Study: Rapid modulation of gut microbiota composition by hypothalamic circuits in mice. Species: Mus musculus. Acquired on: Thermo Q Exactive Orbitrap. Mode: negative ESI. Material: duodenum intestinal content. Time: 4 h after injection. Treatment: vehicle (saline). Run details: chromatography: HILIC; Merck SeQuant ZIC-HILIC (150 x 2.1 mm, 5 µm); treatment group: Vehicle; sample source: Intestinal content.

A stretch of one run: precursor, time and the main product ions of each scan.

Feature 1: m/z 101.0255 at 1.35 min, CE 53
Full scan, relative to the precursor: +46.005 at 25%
{"mz_array": [91.9917, 95.8566, 63.0553],
 "intensity_array": [100, 65, 47]}

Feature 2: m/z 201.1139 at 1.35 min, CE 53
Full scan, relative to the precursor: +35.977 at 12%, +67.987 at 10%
{"mz_array": [201.1134, 195.0798, 91.9922],
 "intensity_array": [100, 92, 83]}

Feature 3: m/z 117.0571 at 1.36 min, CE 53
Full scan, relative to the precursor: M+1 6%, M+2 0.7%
{"mz_array": [117.0573, 71.0504],
 "intensity_array": [100, 90]}

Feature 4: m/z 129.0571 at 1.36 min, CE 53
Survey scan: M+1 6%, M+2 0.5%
{"mz_array": [129.0570, 91.9921, 84.9437, 126.0361, 50.9420],
 "intensity_array": [100, 20, 14, 10, 9]}

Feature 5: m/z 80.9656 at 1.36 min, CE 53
{"mz_array": [80.9657],
 "intensity_array": [100]}

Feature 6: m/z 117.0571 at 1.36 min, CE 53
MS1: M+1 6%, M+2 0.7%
{"mz_array": [72.0540, 71.0505, 100.9271, 66.0099, 91.9920, 112.0497, 68.0744],
 "intensity_array": [100, 28, 21, 18, 16, 14, 13]}

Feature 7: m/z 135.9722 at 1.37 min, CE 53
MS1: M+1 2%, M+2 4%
{"mz_array": [135.9724, 80.9656, 79.9582, 68.2292, 108.2261, 80.6300, 55.1656, 58.6099, 66.7346, 90.5889, 70.7425, 60.7470],
 "intensity_array": [100, 35, 14, 7, 7, 6, 6, 6, 6, 6, 5, 5]}

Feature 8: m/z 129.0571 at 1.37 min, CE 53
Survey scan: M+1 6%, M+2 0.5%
{"mz_array": [93.0013, 87.7183, 62.2634, 75.7869, 71.5520, 63.2867],
 "intensity_array": [100, 95, 91, 79, 73, 73]}

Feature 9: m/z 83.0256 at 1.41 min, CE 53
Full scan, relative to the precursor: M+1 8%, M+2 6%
{"mz_array": [83.0256, 54.0605, 56.0710, 56.0540],
 "intensity_array": [100, 11, 9, 8]}

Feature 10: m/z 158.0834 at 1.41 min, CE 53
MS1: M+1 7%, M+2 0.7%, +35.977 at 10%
{"mz_array": [74.0250, 91.9906, 158.0833, 104.0276, 61.9322],
 "intensity_array": [100, 13, 11, 6, 5]}

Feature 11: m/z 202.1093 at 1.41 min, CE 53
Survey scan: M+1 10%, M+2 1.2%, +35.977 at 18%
{"mz_array": [202.1094, 91.9886, 91.9940, 158.1207, 130.0893, 199.9583, 180.8199],
 "intensity_array": [100, 29, 27, 16, 15, 13, 13]}

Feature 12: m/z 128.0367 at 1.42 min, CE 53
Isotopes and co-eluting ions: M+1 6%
{"mz_array": [128.0369, 57.9757, 91.9925, 101.0081, 72.0343],
 "intensity_array": [100, 46, 38, 24, 14]}

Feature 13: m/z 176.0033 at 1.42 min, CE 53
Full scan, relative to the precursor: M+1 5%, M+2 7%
{"mz_array": [96.0465, 76.0229, 91.9926, 56.0076],
 "intensity_array": [100, 24, 20, 16]}

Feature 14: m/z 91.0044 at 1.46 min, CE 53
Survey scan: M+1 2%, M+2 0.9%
{"mz_array": [86.6865, 64.9632, 51.6215, 51.1911],
 "intensity_array": [100, 98, 93, 91]}

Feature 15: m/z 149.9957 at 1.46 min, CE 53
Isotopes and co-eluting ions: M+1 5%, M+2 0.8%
{"mz_array": [149.9962, 106.0062, 91.9884, 91.9942, 85.9950],
 "intensity_array": [100, 46, 38, 35, 14]}

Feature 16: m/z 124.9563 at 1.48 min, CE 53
{"mz_array": [96.9612, 79.9578, 124.9565, 80.9657],
 "intensity_array": [100, 11, 3, 2]}

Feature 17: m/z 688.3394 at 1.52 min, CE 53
{"mz_array": [91.9920, 96.9612, 79.9580, 80.9657, 402.4624, 327.7604, 489.3094, 659.4426, 626.8937, 374.9279, 616.8340],
 "intensity_array": [100, 71, 57, 33, 28, 28, 27, 27, 26, 26, 26]}

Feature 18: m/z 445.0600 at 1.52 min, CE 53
{"mz_array": [79.9580, 96.9611, 62.0595, 58.9965],
 "intensity_array": [100, 48, 35, 32]}

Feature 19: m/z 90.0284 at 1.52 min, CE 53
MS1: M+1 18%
{"mz_array": [90.0286, 72.0175, 88.0130, 62.0774],
 "intensity_array": [100, 4, 3, 1]}

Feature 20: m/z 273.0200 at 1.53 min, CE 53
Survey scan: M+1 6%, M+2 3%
{"mz_array": [68.9959, 89.0252, 112.9871, 182.9891],
 "intensity_array": [100, 36, 23, 4]}

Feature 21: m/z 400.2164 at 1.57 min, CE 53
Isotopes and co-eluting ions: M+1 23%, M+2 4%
{"mz_array": [79.9577, 124.0087, 91.9894, 400.2178, 80.9657, 116.1248, 159.0139, 111.0440],
 "intensity_array": [100, 56, 10, 10, 7, 4, 3, 3]}

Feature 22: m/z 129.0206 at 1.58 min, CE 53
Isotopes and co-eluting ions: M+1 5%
{"mz_array": [85.0301, 84.9437, 129.0204, 122.1140],
 "intensity_array": [100, 42, 20, 11]}

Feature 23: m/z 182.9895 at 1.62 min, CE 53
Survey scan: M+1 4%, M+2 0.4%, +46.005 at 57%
{"mz_array": [68.9959, 112.9872],
 "intensity_array": [100, 26]}

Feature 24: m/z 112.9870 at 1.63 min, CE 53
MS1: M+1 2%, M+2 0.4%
{"mz_array": [68.9958, 112.9871],
 "intensity_array": [100, 4]}

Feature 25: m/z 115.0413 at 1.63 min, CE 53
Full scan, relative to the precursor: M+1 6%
{"mz_array": [115.0408, 64.8398, 65.8697, 64.0687, 55.6140, 51.6911],
 "intensity_array": [100, 83, 83, 80, 79, 79]}

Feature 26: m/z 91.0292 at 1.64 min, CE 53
{"mz_array": [91.0294, 79.3685, 53.0168],
 "intensity_array": [100, 12, 11]}

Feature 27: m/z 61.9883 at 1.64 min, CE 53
{"mz_array": [61.9883],
 "intensity_array": [100]}

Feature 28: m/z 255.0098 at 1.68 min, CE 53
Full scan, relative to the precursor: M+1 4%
{"mz_array": [89.0251, 91.9897, 92.1751, 69.5689, 147.8542, 59.7101, 136.7007, 52.3945],
 "intensity_array": [100, 22, 19, 17, 15, 14, 14, 12]}

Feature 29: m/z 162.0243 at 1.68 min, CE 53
{"mz_array": [91.9923, 108.5823, 75.8658, 55.8183, 61.3639, 116.5140],
 "intensity_array": [100, 52, 50, 48, 47, 46]}

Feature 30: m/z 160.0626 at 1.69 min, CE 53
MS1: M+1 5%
{"mz_array": [160.0629, 88.0409, 91.9891, 115.1535, 101.9047],
 "intensity_array": [100, 95, 71, 60, 51]}

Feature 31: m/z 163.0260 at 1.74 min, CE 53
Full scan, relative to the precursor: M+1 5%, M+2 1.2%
{"mz_array": [91.9920, 54.7143],
 "intensity_array": [100, 28]}

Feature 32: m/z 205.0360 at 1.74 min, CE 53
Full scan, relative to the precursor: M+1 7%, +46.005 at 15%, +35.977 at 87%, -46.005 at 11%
{"mz_array": [91.9921, 59.0139, 72.9935, 125.0261, 125.9577, 128.1358, 91.9414],
 "intensity_array": [100, 73, 63, 53, 39, 36, 34]}

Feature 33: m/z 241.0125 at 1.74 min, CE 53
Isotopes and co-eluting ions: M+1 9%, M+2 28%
{"mz_array": [91.9895, 91.9952, 187.2214, 73.0583, 50.9924],
 "intensity_array": [100, 52, 29, 28, 24]}

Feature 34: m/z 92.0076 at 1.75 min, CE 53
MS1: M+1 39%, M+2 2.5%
{"mz_array": [69.2313, 67.8440, 58.2990, 60.4269, 52.0841],
 "intensity_array": [100, 95, 78, 77, 70]}

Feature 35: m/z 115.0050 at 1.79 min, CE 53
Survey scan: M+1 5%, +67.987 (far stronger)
{"mz_array": [71.0140, 115.0047, 91.9904, 56.9659],
 "intensity_array": [100, 12, 3, 2]}

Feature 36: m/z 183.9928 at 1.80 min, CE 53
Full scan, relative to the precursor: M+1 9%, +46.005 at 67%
{"mz_array": [68.9959, 69.9992, 91.9937, 113.9907, 112.9871],
 "intensity_array": [100, 37, 21, 17, 7]}

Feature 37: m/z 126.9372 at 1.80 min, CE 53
{"mz_array": [82.9465, 91.9921, 71.9842, 100.8695, 104.9861, 77.1079, 51.0043, 53.0666],
 "intensity_array": [100, 68, 17, 15, 15, 12, 12, 11]}

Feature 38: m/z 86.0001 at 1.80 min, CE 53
{"mz_array": [86.0002, 83.6319, 52.5416],
 "intensity_array": [100, 8, 6]}

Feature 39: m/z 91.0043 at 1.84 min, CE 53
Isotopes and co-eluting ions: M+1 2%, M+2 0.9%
{"mz_array": [70.3470, 57.0321, 61.4557, 60.7080, 54.7284],
 "intensity_array": [100, 93, 88, 86, 81]}

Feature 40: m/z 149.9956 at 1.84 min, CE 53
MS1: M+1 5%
{"mz_array": [149.9960, 106.0062, 91.9907, 76.8895],
 "intensity_array": [100, 46, 28, 25]}
